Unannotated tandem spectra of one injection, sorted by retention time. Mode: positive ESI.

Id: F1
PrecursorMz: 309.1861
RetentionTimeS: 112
masses: [86.0945, 87.0977, 116.0691, 158.0913, 173.1284, 175.1181, 187.1443, 201.1246, 215.1396, 287.1360, 300.1811, 300.6819, 304.1608, 309.1865]
heights: [100, 5, 5, 5, 16, 16, 18, 6, 23, 5, 11, 5, 6, 62]

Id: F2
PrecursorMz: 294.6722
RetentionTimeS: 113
masses: [84.0428, 86.0956, 120.0819, 127.0855, 129.1018, 130.0480, 130.0849, 136.0743, 141.1004, 147.1100, 156.1035, 165.0556, 177.1033, 186.1212, 187.1465, 201.1253, 205.0936, 229.1175, 244.1648, 256.1425, 276.1675, 277.1172]
heights: [25, 36, 45, 17, 24, 20, 26, 17, 27, 42, 21, 15, 31, 28, 24, 100, 23, 26, 21, 26, 20, 36]

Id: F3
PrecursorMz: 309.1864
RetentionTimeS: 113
masses: [86.0942, 87.0979, 116.0684, 129.1002, 142.1197, 158.0951, 169.1322, 173.1281, 175.1195, 187.1453, 201.1246, 211.1079, 215.1381, 226.1292, 227.1026, 252.1019, 269.1261, 287.1352, 300.1815, 300.6789, 304.1608, 309.1862]
heights: [100, 6, 6, 5, 7, 7, 4, 33, 26, 21, 10, 5, 32, 4, 5, 5, 5, 12, 12, 6, 12, 72]

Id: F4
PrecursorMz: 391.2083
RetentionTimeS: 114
masses: [86.0940, 116.0694, 164.1042, 212.1288, 229.1565, 230.1389, 231.1449, 307.1665, 309.1827, 348.1909, 355.1890, 356.1931, 357.2029, 371.1967, 372.2008, 372.7045, 373.2003, 375.2135, 381.2077, 381.7109, 389.2004, 391.2092]
heights: [10, 9, 9, 10, 13, 92, 12, 29, 14, 24, 50, 9, 11, 8, 40, 20, 39, 11, 21, 14, 11, 100]

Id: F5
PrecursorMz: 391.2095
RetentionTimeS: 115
masses: [86.0940, 116.0690, 164.1091, 212.1297, 229.1564, 230.1399, 231.1417, 242.1073, 307.1645, 309.1858, 348.1902, 348.6923, 355.1879, 356.1934, 357.2006, 372.1995, 372.7049, 373.1997, 381.2071, 381.7076, 389.2162, 391.2093]
heights: [9, 6, 11, 19, 9, 100, 10, 13, 33, 7, 21, 9, 52, 7, 6, 19, 11, 42, 18, 8, 6, 78]

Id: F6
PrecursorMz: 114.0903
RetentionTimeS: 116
masses: [90.9466, 108.9523, 114.0907]
heights: [6, 3, 100]

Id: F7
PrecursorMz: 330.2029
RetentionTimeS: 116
masses: [86.0951, 102.0524, 116.0686, 129.1008, 149.0611, 155.0827, 169.0927, 171.1118, 173.0914, 175.1221, 201.0883, 214.1175, 215.1034, 215.1312, 217.1198, 221.0946, 229.1534, 243.1255, 312.1823, 313.1922, 326.6923, 328.1734]
heights: [83, 58, 55, 26, 30, 25, 25, 28, 47, 24, 32, 32, 41, 34, 100, 35, 55, 25, 24, 33, 25, 26]

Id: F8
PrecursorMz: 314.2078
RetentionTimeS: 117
masses: [86.0949, 110.0669, 116.0690, 118.0845, 121.0826, 147.1115, 155.1193, 156.0736, 157.0837, 169.1325, 185.0891, 197.1281, 199.1414, 215.1388, 216.1458, 229.1524, 239.0353, 255.1457, 268.2075, 270.1317, 312.1865, 314.2102]
heights: [17, 8, 20, 8, 6, 28, 14, 17, 7, 10, 10, 23, 7, 29, 7, 13, 9, 7, 17, 6, 16, 100]

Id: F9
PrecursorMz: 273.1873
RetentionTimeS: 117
masses: [79.9827, 84.0792, 86.0944, 110.0688, 127.0821, 129.1002, 141.1001, 143.1194, 147.1120, 155.0776, 166.0818, 167.0819, 173.1219, 187.1445, 202.1299, 211.1573, 231.0851, 233.1353, 234.0615, 260.2033, 264.1830, 273.1872]
heights: [10, 28, 100, 16, 18, 10, 13, 11, 22, 12, 8, 8, 13, 13, 9, 12, 8, 9, 9, 13, 13, 50]

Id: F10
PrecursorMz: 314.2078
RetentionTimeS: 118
masses: [86.0940, 110.0725, 116.0715, 120.0772, 129.1065, 157.0934, 169.1361, 171.1517, 179.1336, 197.1312, 209.0950, 215.1389, 216.1359, 227.1006, 229.1637, 253.1474, 267.1456, 269.1226, 280.1492, 309.1398, 312.1795, 314.2104]
heights: [27, 11, 14, 13, 10, 12, 16, 7, 7, 11, 8, 89, 11, 9, 8, 7, 8, 7, 7, 8, 11, 100]

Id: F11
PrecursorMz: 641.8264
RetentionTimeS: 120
masses: [130.0843, 136.0750, 137.0792, 175.1100, 185.0947, 202.0897, 203.1057, 214.1210, 237.1268, 238.1184, 265.1198, 348.1523, 366.1686, 371.2112, 375.1747, 422.1936, 541.2708, 617.3342, 618.3372, 633.3217, 640.1783, 641.8238]
heights: [4, 19, 6, 6, 9, 3, 7, 3, 4, 4, 6, 6, 3, 3, 4, 3, 3, 7, 5, 4, 3, 100]

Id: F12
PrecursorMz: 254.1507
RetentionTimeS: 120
masses: [81.0395, 81.0626, 86.0935, 95.0618, 100.9887, 112.0488, 116.0702, 122.0172, 123.0538, 124.0574, 133.0294, 135.0923, 176.1031, 206.0943, 230.0763, 234.9573, 235.1528, 237.1843, 241.0857, 244.1559, 246.1762, 254.1514]
heights: [5, 4, 16, 5, 4, 4, 5, 5, 86, 6, 5, 5, 5, 5, 5, 5, 5, 5, 8, 5, 9, 100]

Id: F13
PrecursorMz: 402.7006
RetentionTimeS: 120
masses: [86.0962, 116.0726, 120.0791, 130.0642, 143.0794, 159.0907, 170.0603, 185.0885, 187.1075, 209.0931, 217.1188, 243.1136, 271.1117, 316.1384, 384.6960, 385.1885, 385.2174, 388.2226, 394.1841, 400.1855, 400.2271, 402.6993]
heights: [19, 19, 26, 38, 17, 32, 18, 15, 22, 15, 38, 20, 24, 18, 18, 17, 16, 18, 41, 16, 15, 100]

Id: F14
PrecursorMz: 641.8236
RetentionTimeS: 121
masses: [130.0850, 136.0732, 137.0755, 141.0671, 175.1124, 203.1020, 212.1009, 230.1190, 238.1251, 256.1277, 265.1213, 295.1559, 348.1577, 394.1728, 395.1536, 529.5385, 540.7764, 617.3465, 618.3347, 639.2941, 640.3189, 641.8265]
heights: [18, 26, 5, 5, 9, 7, 4, 9, 5, 4, 5, 5, 9, 5, 5, 4, 7, 6, 6, 6, 6, 100]

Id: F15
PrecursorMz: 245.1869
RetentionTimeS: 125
masses: [85.0278, 86.0947, 132.1026, 199.1856, 245.1878]
heights: [5, 100, 8, 5, 87]

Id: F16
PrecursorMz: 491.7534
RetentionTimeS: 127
masses: [86.0954, 116.0690, 118.0874, 143.1210, 173.1272, 215.1413, 225.0923, 225.1196, 242.1492, 243.1403, 246.8078, 255.1447, 258.1476, 371.2328, 386.2073, 477.2070, 483.2447, 483.7443, 488.7337, 489.2497, 490.2503, 491.7536]
heights: [48, 33, 23, 22, 21, 27, 20, 24, 36, 28, 21, 81, 35, 24, 39, 23, 22, 38, 22, 32, 44, 100]

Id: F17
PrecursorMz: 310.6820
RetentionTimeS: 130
masses: [86.0960, 87.1062, 110.0726, 116.0690, 120.0792, 121.0802, 130.0847, 132.1037, 136.0720, 143.0720, 158.0906, 173.0917, 175.1154, 197.1244, 205.1012, 273.1126, 282.1870, 283.1335, 299.8081, 308.6924, 309.0930, 310.6818]
heights: [59, 13, 16, 20, 100, 23, 14, 13, 22, 15, 15, 13, 26, 13, 48, 13, 13, 16, 13, 19, 14, 54]

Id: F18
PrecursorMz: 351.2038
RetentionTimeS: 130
masses: [86.0943, 120.0781, 123.0537, 141.0987, 173.1296, 182.0813, 185.1642, 191.1144, 201.1191, 202.0825, 215.1059, 219.1164, 229.0993, 229.1559, 230.1604, 238.1170, 262.1425, 298.1791, 315.1653, 347.2302, 349.1969, 351.2042]
heights: [9, 6, 33, 5, 10, 4, 5, 5, 8, 5, 5, 4, 5, 41, 7, 6, 5, 5, 4, 5, 6, 100]

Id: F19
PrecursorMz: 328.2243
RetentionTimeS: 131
masses: [86.0938, 116.0689, 120.0786, 129.1032, 132.0792, 158.0564, 159.0887, 170.0588, 173.1283, 183.1481, 185.1658, 199.1092, 211.1499, 212.1493, 213.1613, 215.1404, 216.1388, 249.1607, 325.1640, 326.1756, 326.2128, 328.2244]
heights: [31, 67, 47, 22, 16, 15, 17, 42, 23, 28, 27, 16, 23, 15, 36, 56, 14, 17, 100, 20, 30, 92]

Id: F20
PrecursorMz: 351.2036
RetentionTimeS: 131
masses: [86.0950, 87.0526, 120.0820, 121.0379, 123.0541, 136.0729, 175.1163, 189.1573, 213.1606, 214.1275, 229.1555, 230.1530, 248.1313, 255.1472, 290.1869, 304.8603, 311.1060, 345.1904, 349.1283, 349.2339, 349.7010, 351.2038]
heights: [26, 9, 9, 6, 29, 8, 6, 6, 14, 6, 49, 7, 7, 6, 8, 6, 6, 7, 6, 6, 9, 100]

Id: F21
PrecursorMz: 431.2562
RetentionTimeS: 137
masses: [86.0945, 110.0718, 116.0697, 120.0759, 159.1112, 187.1057, 187.1446, 201.1259, 203.0993, 204.1109, 213.1263, 213.1595, 218.1499, 219.1334, 298.1414, 338.2072, 353.1596, 369.2178, 416.2109, 429.2680, 429.7429, 431.2576]
heights: [54, 32, 30, 16, 25, 29, 24, 21, 21, 17, 17, 19, 22, 23, 20, 24, 18, 16, 20, 100, 15, 86]

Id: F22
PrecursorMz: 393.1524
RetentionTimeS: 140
masses: [86.0953, 110.0712, 116.0684, 120.0791, 156.0816, 204.0861, 216.0890, 217.0930, 217.1225, 234.1108, 240.0900, 241.0928, 243.1357, 245.1112, 246.0997, 258.1050, 300.1069, 301.1123, 341.1471, 375.1419, 376.1878, 393.1548]
heights: [17, 8, 20, 15, 8, 7, 80, 7, 7, 5, 35, 14, 7, 20, 6, 5, 59, 7, 5, 8, 5, 100]

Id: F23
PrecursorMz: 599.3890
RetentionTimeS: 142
masses: [159.0646, 184.1665, 197.1285, 202.1069, 203.1049, 211.1084, 215.1429, 216.1240, 217.1199, 228.1357, 249.1577, 269.1296, 293.1102, 298.2040, 311.1988, 359.1075, 499.2997, 543.2411, 543.3536, 554.6858, 597.3243, 599.3862]
heights: [6, 16, 7, 6, 5, 5, 12, 26, 8, 5, 5, 4, 6, 13, 6, 4, 9, 5, 5, 5, 5, 100]

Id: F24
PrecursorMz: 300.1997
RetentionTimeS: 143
masses: [84.0783, 85.0631, 86.0944, 115.0370, 123.1165, 143.0941, 145.0484, 159.0679, 159.0938, 160.0947, 184.0923, 193.0671, 193.1406, 194.1428, 202.1075, 216.1250, 230.1407, 245.1487, 250.1566, 272.1624, 285.1263, 300.1985]
heights: [4, 7, 7, 6, 14, 21, 14, 7, 11, 6, 7, 5, 37, 7, 11, 25, 5, 6, 19, 5, 11, 100]

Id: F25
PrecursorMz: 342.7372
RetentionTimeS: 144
masses: [86.0947, 110.0684, 116.0677, 129.1004, 141.1102, 147.1142, 155.0831, 199.1807, 200.1835, 202.1093, 213.1607, 215.1178, 226.1548, 227.1730, 244.1656, 297.1342, 301.1891, 311.0927, 331.1863, 340.6893, 341.1830, 342.7401]
heights: [100, 6, 19, 11, 5, 19, 6, 40, 9, 6, 7, 5, 9, 23, 28, 5, 7, 5, 5, 5, 6, 43]

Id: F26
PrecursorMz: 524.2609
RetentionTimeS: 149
masses: [120.0810, 136.0735, 166.0862, 202.1226, 208.0976, 213.1205, 217.1216, 226.1097, 244.1159, 245.1237, 314.1765, 343.1701, 345.1828, 363.1931, 409.2034, 470.2315, 506.2451, 521.2705, 521.2864, 522.2474, 522.2730, 524.2634]
heights: [7, 4, 4, 4, 4, 4, 4, 9, 11, 5, 9, 6, 4, 5, 7, 5, 7, 4, 4, 9, 7, 100]

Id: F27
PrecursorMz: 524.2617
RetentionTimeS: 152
masses: [86.0957, 116.0715, 136.0756, 147.0754, 178.0867, 190.0899, 204.1132, 208.0969, 213.1237, 325.1560, 343.1639, 345.1800, 355.1685, 363.1950, 381.2144, 406.1717, 409.2102, 488.2340, 506.2444, 522.2393, 522.2922, 524.2590]
heights: [5, 9, 9, 7, 6, 5, 6, 14, 10, 6, 10, 10, 10, 6, 10, 7, 11, 10, 7, 10, 8, 100]

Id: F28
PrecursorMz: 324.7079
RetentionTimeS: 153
masses: [84.0795, 86.0944, 120.0792, 124.0839, 129.1016, 147.1145, 154.1241, 169.1032, 199.0960, 199.1794, 202.1117, 203.0889, 204.1393, 213.1664, 227.1809, 257.1628, 257.2547, 271.1731, 275.1725, 323.1191, 323.1656, 324.7112]
heights: [20, 100, 74, 14, 41, 23, 17, 16, 14, 100, 19, 15, 29, 22, 14, 14, 14, 16, 55, 18, 16, 26]

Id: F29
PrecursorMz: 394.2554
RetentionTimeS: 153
masses: [86.0943, 120.0793, 129.1046, 156.1108, 158.0952, 159.1123, 175.1219, 185.1660, 187.1428, 213.1619, 214.1596, 229.1412, 261.0874, 276.1418, 288.1748, 301.1559, 375.1930, 380.2487, 385.2504, 392.1791, 392.2203, 394.2568]
heights: [100, 47, 18, 16, 13, 23, 33, 90, 14, 95, 27, 15, 18, 16, 14, 13, 14, 14, 18, 17, 35, 49]

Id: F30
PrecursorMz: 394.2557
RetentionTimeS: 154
masses: [86.0932, 87.0964, 120.0813, 136.0772, 171.0724, 173.1216, 175.1170, 185.1662, 187.1114, 199.1028, 213.1577, 244.1297, 270.1466, 288.1812, 291.1862, 314.2107, 357.2039, 385.2540, 392.1836, 392.2184, 392.3085, 394.2551]
heights: [36, 14, 45, 38, 13, 13, 29, 100, 16, 18, 52, 16, 16, 15, 15, 13, 17, 19, 17, 33, 16, 37]

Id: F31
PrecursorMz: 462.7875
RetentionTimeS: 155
masses: [86.0943, 129.1006, 175.1221, 185.1652, 201.1286, 202.1231, 213.1584, 229.1563, 231.1769, 233.1526, 297.1254, 307.1747, 312.2245, 333.0575, 356.7098, 367.6914, 380.2213, 426.1884, 460.2688, 460.2872, 461.2197, 462.7847]
heights: [100, 28, 21, 43, 41, 43, 54, 44, 40, 22, 21, 38, 27, 25, 45, 22, 28, 25, 32, 36, 36, 24]

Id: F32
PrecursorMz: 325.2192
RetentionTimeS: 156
masses: [84.0786, 86.0931, 87.0982, 129.1015, 130.0661, 130.0851, 136.0746, 147.1131, 150.0533, 190.1142, 190.1432, 192.0647, 199.1817, 213.0504, 224.1259, 227.1769, 244.1223, 249.1576, 310.1751, 320.1981, 323.1610, 325.2160]
heights: [24, 100, 18, 42, 19, 27, 37, 54, 10, 12, 11, 22, 72, 11, 11, 78, 11, 14, 22, 11, 21, 40]

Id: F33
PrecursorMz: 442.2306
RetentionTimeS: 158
masses: [86.0948, 110.0716, 120.0799, 130.0463, 186.1232, 200.1417, 201.1227, 206.1151, 208.1480, 215.1416, 221.1258, 327.1996, 361.1985, 373.6876, 382.2124, 383.2227, 394.4762, 406.2131, 424.2204, 431.7033, 435.8947, 442.2246]
heights: [38, 42, 100, 31, 37, 32, 52, 27, 27, 33, 47, 66, 71, 34, 97, 32, 29, 27, 27, 26, 31, 66]

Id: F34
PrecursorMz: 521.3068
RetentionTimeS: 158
masses: [86.0924, 116.0703, 120.0799, 136.0755, 157.1338, 185.1285, 197.1301, 229.1205, 244.1161, 247.1356, 255.1228, 385.7297, 386.2341, 420.2354, 429.2477, 438.2460, 512.3066, 512.8016, 519.2460, 519.2924, 519.6040, 521.3067]
heights: [35, 22, 45, 27, 22, 30, 32, 34, 24, 31, 21, 57, 25, 27, 61, 25, 57, 20, 39, 36, 44, 100]

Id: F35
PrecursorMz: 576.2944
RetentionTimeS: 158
masses: [86.0941, 120.0797, 127.0882, 131.0876, 169.1049, 173.1295, 183.1478, 187.1060, 188.1074, 215.1372, 217.0835, 237.1265, 282.1757, 299.1384, 492.4864, 561.2692, 567.2850, 567.7853, 573.2862, 573.3351, 574.2943, 576.2956]
heights: [11, 17, 7, 5, 6, 11, 6, 9, 4, 7, 4, 7, 8, 6, 6, 5, 9, 6, 7, 8, 5, 100]

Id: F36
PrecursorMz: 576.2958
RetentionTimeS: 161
masses: [120.0795, 127.0855, 136.0779, 159.1003, 173.0932, 173.1299, 189.0868, 199.1438, 209.0922, 247.1320, 286.1826, 332.1667, 359.1702, 442.2376, 444.2015, 489.7712, 492.9107, 573.3290, 574.2297, 574.3149, 574.3492, 576.2903]
heights: [31, 26, 27, 14, 13, 17, 20, 14, 16, 16, 17, 21, 14, 15, 16, 15, 14, 44, 33, 23, 16, 100]

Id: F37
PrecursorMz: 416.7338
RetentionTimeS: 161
masses: [84.0780, 116.0669, 129.1006, 131.0812, 147.1123, 159.0897, 159.1133, 170.0627, 186.1261, 187.1075, 189.0844, 201.0868, 215.1357, 227.1735, 240.1358, 288.1177, 288.1725, 316.1710, 333.1945, 401.2044, 407.7343, 416.7348]
heights: [4, 4, 4, 7, 5, 15, 12, 4, 4, 15, 4, 4, 4, 4, 4, 17, 5, 4, 11, 5, 6, 100]

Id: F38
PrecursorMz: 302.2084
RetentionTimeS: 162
masses: [83.0463, 86.0946, 102.0923, 132.0992, 133.1030, 143.1167, 144.1208, 146.9748, 166.8993, 167.0684, 171.1123, 172.1196, 187.1027, 199.0896, 203.1450, 245.1912, 251.1318, 267.1259, 280.1624, 290.1466, 295.6813, 302.2108]
heights: [10, 36, 9, 33, 9, 100, 26, 11, 10, 10, 58, 15, 9, 10, 18, 13, 9, 12, 16, 10, 11, 52]

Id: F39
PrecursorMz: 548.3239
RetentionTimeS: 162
masses: [86.0936, 116.0713, 136.0744, 154.0849, 174.0902, 199.1801, 201.1249, 209.1273, 211.1445, 213.1257, 227.1759, 231.1009, 244.1684, 316.1180, 325.1873, 470.2762, 539.3263, 545.2489, 545.3330, 545.7905, 546.2791, 548.3259]
heights: [45, 17, 18, 22, 21, 51, 28, 20, 18, 27, 67, 21, 49, 20, 24, 18, 18, 23, 18, 24, 76, 100]

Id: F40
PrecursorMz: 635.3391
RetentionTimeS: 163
masses: [126.0504, 136.0775, 183.1169, 183.1504, 184.1161, 201.1204, 211.1069, 213.1273, 217.1203, 228.1342, 314.1705, 315.1745, 357.2342, 422.2570, 427.2616, 501.6621, 591.8711, 617.3502, 632.3517, 633.3026, 633.8223, 635.3424]
heights: [11, 6, 7, 11, 9, 7, 13, 7, 22, 6, 100, 17, 6, 5, 6, 6, 6, 6, 15, 11, 7, 77]

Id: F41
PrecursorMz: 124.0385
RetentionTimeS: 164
masses: [80.0468, 84.9601, 106.0269, 106.0729, 124.0385]
heights: [5, 3, 4, 5, 100]

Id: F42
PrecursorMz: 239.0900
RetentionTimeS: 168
masses: [89.0574, 107.0868, 113.0575, 123.0558, 130.0629, 130.9991, 143.0880, 176.1460, 184.9685, 192.1007, 194.1190, 203.1446, 204.1449, 215.0088, 215.0655, 218.0251, 219.0799, 221.1553, 222.1678, 231.0868, 233.0619, 239.0888]
heights: [5, 6, 8, 6, 10, 6, 6, 6, 7, 9, 5, 6, 7, 6, 10, 8, 6, 7, 10, 7, 6, 100]

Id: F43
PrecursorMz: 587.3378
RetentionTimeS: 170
masses: [86.0938, 120.0797, 173.1268, 174.1320, 185.1238, 201.1203, 202.1287, 217.1150, 218.1251, 233.1270, 258.1463, 259.1497, 343.1529, 343.2390, 354.1884, 357.1161, 503.2746, 560.2947, 573.6117, 584.2891, 584.3382, 587.3317]
heights: [48, 26, 29, 19, 17, 40, 24, 75, 29, 26, 56, 23, 16, 22, 16, 16, 17, 21, 17, 28, 17, 100]

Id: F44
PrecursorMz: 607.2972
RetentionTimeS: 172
masses: [116.0702, 120.0784, 136.0761, 147.1154, 159.0934, 184.0488, 227.1003, 237.1257, 287.1330, 332.1107, 376.1853, 382.1131, 489.2436, 497.2385, 519.5895, 560.2665, 581.8131, 587.2841, 604.2418, 604.2966, 605.3272, 607.3006]
heights: [12, 23, 17, 14, 11, 11, 11, 32, 12, 11, 14, 10, 11, 11, 16, 11, 14, 11, 14, 20, 14, 100]

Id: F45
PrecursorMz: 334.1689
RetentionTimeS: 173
masses: [86.0937, 120.0819, 136.0631, 143.1174, 149.0594, 167.0660, 177.1006, 192.1347, 205.1013, 231.0886, 237.1536, 240.1627, 241.0939, 276.0795, 290.1167, 295.9377, 296.1999, 296.7522, 303.1222, 312.2764, 332.2163, 334.1733]
heights: [23, 100, 36, 18, 23, 18, 17, 18, 24, 34, 18, 32, 26, 18, 18, 17, 16, 24, 26, 16, 21, 79]

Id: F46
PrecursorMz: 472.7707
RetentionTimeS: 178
masses: [84.0423, 86.0944, 169.1360, 197.1304, 229.1561, 230.1576, 231.1116, 232.1445, 242.1234, 242.1467, 243.1421, 276.1280, 339.1752, 352.1982, 370.2073, 391.7342, 408.7447, 409.2453, 428.2607, 438.2582, 470.2523, 472.7700]
heights: [11, 36, 5, 6, 17, 7, 6, 8, 5, 14, 5, 6, 6, 6, 22, 8, 7, 10, 43, 8, 6, 100]

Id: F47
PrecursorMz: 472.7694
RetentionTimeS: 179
masses: [86.0949, 120.0780, 136.0764, 143.1201, 157.0990, 167.0813, 185.1664, 229.1557, 233.1033, 235.1130, 242.1577, 243.1331, 261.1288, 327.1404, 352.1925, 370.2018, 428.2678, 461.9066, 471.1860, 471.2260, 471.2600, 472.7657]
heights: [26, 26, 23, 19, 21, 19, 19, 43, 18, 19, 23, 31, 19, 22, 33, 28, 27, 24, 37, 21, 22, 100]

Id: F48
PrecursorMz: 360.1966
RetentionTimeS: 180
masses: [86.0945, 116.0675, 120.0803, 132.0980, 171.0993, 199.1793, 201.1237, 227.1762, 229.1031, 229.1280, 229.1562, 230.1598, 257.1538, 285.0655, 298.1042, 303.1726, 342.1374, 342.1794, 357.8810, 358.1725, 358.2555, 360.1969]
heights: [19, 6, 5, 9, 5, 11, 7, 16, 14, 13, 100, 10, 5, 8, 7, 4, 6, 6, 6, 6, 6, 91]

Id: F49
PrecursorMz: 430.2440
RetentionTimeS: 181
masses: [115.0374, 120.0802, 123.1181, 159.0648, 160.0727, 216.1233, 217.1266, 242.1396, 430.2451]
heights: [3, 4, 9, 7, 2, 38, 4, 3, 100]

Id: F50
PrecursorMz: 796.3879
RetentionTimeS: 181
masses: [136.0775, 147.1097, 173.1304, 183.1130, 217.0991, 229.1544, 275.1011, 278.1163, 294.1823, 327.1717, 394.2233, 404.1373, 417.2037, 431.1661, 466.1870, 475.2131, 505.3038, 522.2075, 629.2111, 793.3802, 794.3798, 796.3873]
heights: [25, 17, 12, 9, 8, 23, 8, 10, 9, 9, 9, 16, 10, 9, 9, 9, 12, 9, 10, 14, 12, 100]

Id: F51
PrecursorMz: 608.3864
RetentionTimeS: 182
masses: [89.0578, 129.1045, 133.0870, 136.0733, 177.1084, 187.1117, 213.1290, 230.1394, 353.2151, 360.1948, 362.1976, 377.2305, 431.7245, 465.7184, 532.5808, 537.3168, 591.2770, 591.3597, 592.3687, 605.2491, 606.3388, 608.3877]
heights: [26, 5, 10, 4, 9, 4, 6, 5, 5, 4, 6, 4, 4, 4, 5, 4, 4, 26, 8, 6, 6, 100]

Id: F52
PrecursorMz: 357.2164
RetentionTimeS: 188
masses: [81.0684, 86.0944, 115.0397, 116.0690, 123.1146, 143.0932, 159.0639, 159.1152, 184.1307, 199.1818, 202.1090, 209.1192, 215.1253, 216.1237, 217.1249, 227.1769, 245.1523, 250.1553, 251.1439, 324.2128, 346.1677, 357.2170]
heights: [3, 7, 4, 17, 9, 14, 9, 3, 3, 6, 11, 3, 3, 26, 3, 4, 3, 62, 5, 3, 3, 100]

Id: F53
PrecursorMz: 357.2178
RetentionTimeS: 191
masses: [86.0977, 99.0425, 106.1218, 116.0690, 117.0772, 120.0791, 131.0602, 134.0946, 143.0917, 202.1152, 227.0983, 234.1102, 241.1570, 245.1574, 250.1631, 302.6772, 307.1472, 310.1712, 336.6686, 339.1594, 355.0918, 355.2104]
heights: [12, 16, 13, 100, 14, 22, 12, 11, 40, 14, 16, 12, 18, 15, 41, 13, 12, 17, 12, 14, 13, 33]

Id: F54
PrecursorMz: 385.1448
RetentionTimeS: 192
masses: [86.0949, 98.0572, 116.0711, 117.0679, 124.0779, 126.0543, 180.1048, 181.1018, 185.0711, 202.1165, 245.1253, 270.1344, 273.1241, 285.0523, 303.1702, 304.1757, 328.3301, 331.1541, 346.7140, 368.6828, 379.8766, 383.2060]
heights: [15, 9, 61, 9, 10, 15, 100, 11, 7, 8, 21, 7, 25, 7, 82, 20, 8, 9, 9, 8, 11, 16]

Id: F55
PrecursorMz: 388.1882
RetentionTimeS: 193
masses: [86.0971, 98.0597, 116.0709, 124.0730, 126.0559, 132.1003, 144.0792, 159.0915, 181.1137, 224.1117, 245.0942, 245.1278, 246.1300, 273.1249, 303.1713, 304.1765, 305.1901, 358.7997, 369.2316, 379.6517, 386.2167, 388.1885]
heights: [16, 30, 100, 12, 30, 13, 10, 16, 15, 10, 11, 57, 17, 68, 31, 51, 15, 9, 13, 10, 21, 52]

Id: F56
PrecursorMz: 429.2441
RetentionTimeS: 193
masses: [86.0958, 120.0773, 130.0663, 130.0869, 136.0764, 161.0684, 173.1267, 174.1275, 178.0863, 195.1086, 197.1299, 201.1245, 207.1134, 229.1487, 249.1622, 251.1011, 261.1635, 287.1157, 339.1143, 364.1853, 427.1591, 427.2302]
heights: [34, 36, 13, 15, 35, 12, 100, 14, 12, 15, 13, 63, 27, 12, 13, 18, 22, 19, 14, 24, 14, 13]

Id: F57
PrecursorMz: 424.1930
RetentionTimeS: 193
masses: [86.0956, 116.0719, 180.1026, 194.1144, 196.1338, 210.1523, 254.0789, 303.1682, 304.1737, 305.1629, 310.1732, 325.0864, 332.8691, 339.2271, 359.1409, 363.7478, 408.2189, 409.2102, 416.1873, 422.1461, 422.2114, 424.1886]
heights: [14, 9, 100, 8, 30, 8, 11, 56, 27, 10, 7, 6, 6, 10, 7, 8, 7, 8, 7, 7, 10, 8]

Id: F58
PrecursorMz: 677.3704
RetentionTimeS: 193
masses: [86.0957, 125.0787, 133.0850, 167.0857, 185.1292, 214.1258, 217.1393, 219.1347, 255.1115, 256.1459, 272.1646, 284.1373, 286.1479, 303.1754, 519.2676, 585.3083, 585.8164, 586.3231, 670.8235, 675.3228, 675.3875, 677.3672]
heights: [13, 8, 11, 10, 8, 7, 7, 7, 7, 26, 8, 25, 11, 12, 7, 19, 24, 11, 7, 7, 10, 100]

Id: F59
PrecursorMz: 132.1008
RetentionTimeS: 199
masses: [86.0946, 89.9376, 90.0531, 113.9613, 113.9932, 119.1341, 120.0167, 132.1013]
heights: [100, 7, 6, 18, 7, 9, 4, 85]

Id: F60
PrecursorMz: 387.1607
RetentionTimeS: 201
masses: [126.0807, 127.0914, 133.0868, 134.0946, 135.1011, 159.0961, 180.1036, 187.1062, 190.0559, 213.1102, 228.1357, 305.1887, 331.1920, 335.8593, 352.2099, 372.7098, 385.1830, 385.2219]
heights: [5, 4, 5, 19, 5, 5, 100, 5, 8, 5, 4, 27, 5, 7, 4, 9, 7, 13]

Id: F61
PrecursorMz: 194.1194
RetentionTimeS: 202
masses: [81.0691, 86.0929, 105.0662, 120.0070, 128.0611, 135.0419, 147.0777, 149.0133, 151.0955, 153.9467, 169.9839, 175.1110, 177.0400, 177.0639, 194.1180]
heights: [8, 6, 5, 8, 8, 42, 8, 7, 7, 7, 6, 7, 6, 8, 100]

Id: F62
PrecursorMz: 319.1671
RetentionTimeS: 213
masses: [124.0784, 134.0620, 148.0745, 166.0860, 167.0883, 176.0760, 185.1304, 194.0816, 245.1529, 256.0985, 273.1607, 291.1697, 294.9758, 295.0127, 299.1871, 300.1525, 301.1530, 302.0995, 302.1613, 303.1272, 317.1481, 319.1671]
heights: [10, 17, 100, 92, 18, 12, 9, 32, 9, 20, 26, 8, 8, 9, 8, 9, 64, 12, 25, 11, 11, 86]

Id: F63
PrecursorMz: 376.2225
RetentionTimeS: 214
masses: [86.0944, 99.0775, 113.0625, 120.0788, 121.0827, 166.0898, 183.1238, 212.0804, 215.1277, 229.1546, 230.1527, 245.1293, 256.9918, 263.1053, 295.2238, 313.2111, 320.1416, 330.2239, 343.2337, 359.2298, 374.2203, 374.3571]
heights: [18, 9, 9, 37, 10, 9, 13, 9, 9, 100, 12, 21, 9, 11, 11, 9, 11, 9, 10, 10, 13, 9]

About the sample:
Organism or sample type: Mus musculus
MS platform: maXis
Preparation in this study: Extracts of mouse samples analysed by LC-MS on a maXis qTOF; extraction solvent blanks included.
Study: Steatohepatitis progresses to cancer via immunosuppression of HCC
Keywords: HCC, NAFLD, NASH
